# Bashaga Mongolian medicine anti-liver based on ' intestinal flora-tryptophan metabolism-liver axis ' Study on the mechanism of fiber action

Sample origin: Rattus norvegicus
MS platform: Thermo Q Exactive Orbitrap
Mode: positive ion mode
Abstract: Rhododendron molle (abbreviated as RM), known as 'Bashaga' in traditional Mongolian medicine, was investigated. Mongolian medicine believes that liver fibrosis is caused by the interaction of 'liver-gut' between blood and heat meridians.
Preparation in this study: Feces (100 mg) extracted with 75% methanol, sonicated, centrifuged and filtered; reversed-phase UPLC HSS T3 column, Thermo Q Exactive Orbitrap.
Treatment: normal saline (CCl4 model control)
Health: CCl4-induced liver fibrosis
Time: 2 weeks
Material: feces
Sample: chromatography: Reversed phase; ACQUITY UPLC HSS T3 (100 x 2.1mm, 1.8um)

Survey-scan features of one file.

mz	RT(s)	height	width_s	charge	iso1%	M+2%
480.3177	224	1.5e6	11	-	-	-
909.4256	224	1.1e6	9	-	-	-
639.2912	224	1.1e6	11	-	-	-
327.2168	224	1.1e6	34	-	-	-
567.1867	224	9.1e5	13	-	-	-
363.1804	224	7.3e5	11	-	-	-
325.2740	224	7.2e5	13	-	-	-
186.2219	224	5.9e5	11	-	-	-
279.1231	224	5.7e5	9	-	-	-
623.2962	224	5.4e5	11	-	-	-
541.3491	224	5.4e5	9	-	-	-
430.2259	224	4.4e5	15	-	-	-
389.1238	224	3.5e5	24	-	-	-
109.1017	224	3.5e5	88	-	-	-
363.3108	224	3.3e5	15	-	-	-
357.2062	224	3.0e5	15	-	-	-
375.2163	224	2.9e5	67	-	-	-
439.2850	224	2.6e5	15	-	-	-
394.1864	226	1.8e6	9	-	-	-
602.2234	226	1.5e6	11	1	35	-
399.1421	226	1.3e6	9	-	-	-
246.2430	226	1.3e6	6	-	-	-
181.0861	226	1.1e6	22	-	-	-
403.3534	226	1.0e6	11	-	-	-
585.1973	226	4.1e5	13	-	-	-
203.1068	226	4.0e5	11	-	-	-
321.1696	226	3.9e5	21	-	-	-
146.0603	228	1.8e6	9	-	-	-
635.3079	228	1.8e6	15	1	38	-
655.2722	228	1.7e6	9	-	-	-
432.2418	228	1.4e6	19	1	27	-
405.2641	228	1.2e6	26	-	-	-
239.1280	228	8.3e5	9	-	-	-
443.2183	228	7.9e5	17	-	-	-
411.2360	228	6.8e5	26	-	-	-
657.2900	228	6.1e5	11	-	-	-
397.2571	228	5.4e5	26	-	-	-
305.2477	228	4.7e5	34	-	-	-
414.3063	228	4.7e5	24	-	-	-
391.2101	228	4.4e5	50	-	-	-
221.1175	228	4.4e5	21	-	-	-
299.2007	228	3.4e5	28	-	-	-
907.4039	228	3.2e5	13	-	-	-
456.2596	228	3.1e5	9	-	-	-
131.0494	228	3.0e5	13	-	-	-
114.0738	228	2.9e5	30	-	-	-
277.1802	228	2.8e5	11	-	-	-
318.3008	228	2.8e5	9	-	-	-
289.2164	228	2.2e5	9	-	-	-
459.1629	231	2.2e6	6	-	-	-
130.0654	231	2.0e6	9	-	-	-
176.0709	231	1.9e6	9	-	-	-
405.1908	231	1.2e6	19	-	-	-
335.2219	231	9.0e5	56	1	28	-
637.2761	231	7.5e5	11	-	-	-
263.1644	231	6.3e5	41	-	-	-
261.1489	231	2.9e5	60	-	-	-
420.2950	231	2.9e5	11	-	-	-
315.1230	231	2.4e5	9	-	-	-
190.0502	233	9.4e5	13	-	-	-
609.3285	233	8.4e5	9	-	-	-
349.2011	233	7.8e5	32	-	-	-
139.1119	233	6.8e5	15	-	-	-
375.1807	233	5.2e5	9	-	-	-
425.2515	233	5.0e5	11	-	-	-
514.3199	233	4.4e5	11	-	-	-
459.3109	233	4.1e5	30	-	-	-
401.2787	233	3.7e5	13	-	-	-
475.3421	233	2.7e5	15	-	-	-
293.1751	233	2.4e5	41	-	-	-
319.1909	233	1.9e5	20	-	-	-
274.2377	235	1.3e6	6	-	-	-
455.3156	235	1.2e6	22	1	24	-
387.2532	235	1.1e6	54	-	-	-
239.1643	235	1.1e6	15	-	-	-
429.3003	235	9.9e5	26	-	-	-
440.1946	235	9.1e5	9	-	-	-
273.1851	235	7.0e5	30	-	-	-
339.2533	235	6.9e5	45	-	-	-
207.0654	235	6.3e5	60	-	-	-
371.1491	235	6.2e5	11	-	-	-
879.3801	235	5.7e5	15	-	-	-
341.2475	235	5.6e5	13	-	-	-
257.1746	235	5.4e5	13	-	-	-
341.2692	235	5.4e5	13	-	-	-
351.2321	235	4.8e5	28	-	-	-
377.2689	235	4.7e5	9	-	-	-
331.1907	235	4.6e5	37	-	-	-
409.3102	235	3.4e5	11	-	-	-
237.1123	235	3.3e5	11	-	-	-
223.1330	235	2.5e5	17	-	-	-
617.2492	237	2.4e6	9	-	-	-
180.1022	237	2.2e6	11	-	-	-
305.1859	237	1.8e6	11	-	-	-
287.0915	237	1.5e6	9	-	-	-
653.2568	237	1.4e6	7	-	-	-
384.2385	237	1.4e6	11	-	-	-
178.0863	237	1.3e6	9	-	-	-
429.1526	237	1.1e6	15	-	-	-
645.2544	237	1.1e6	9	-	-	-
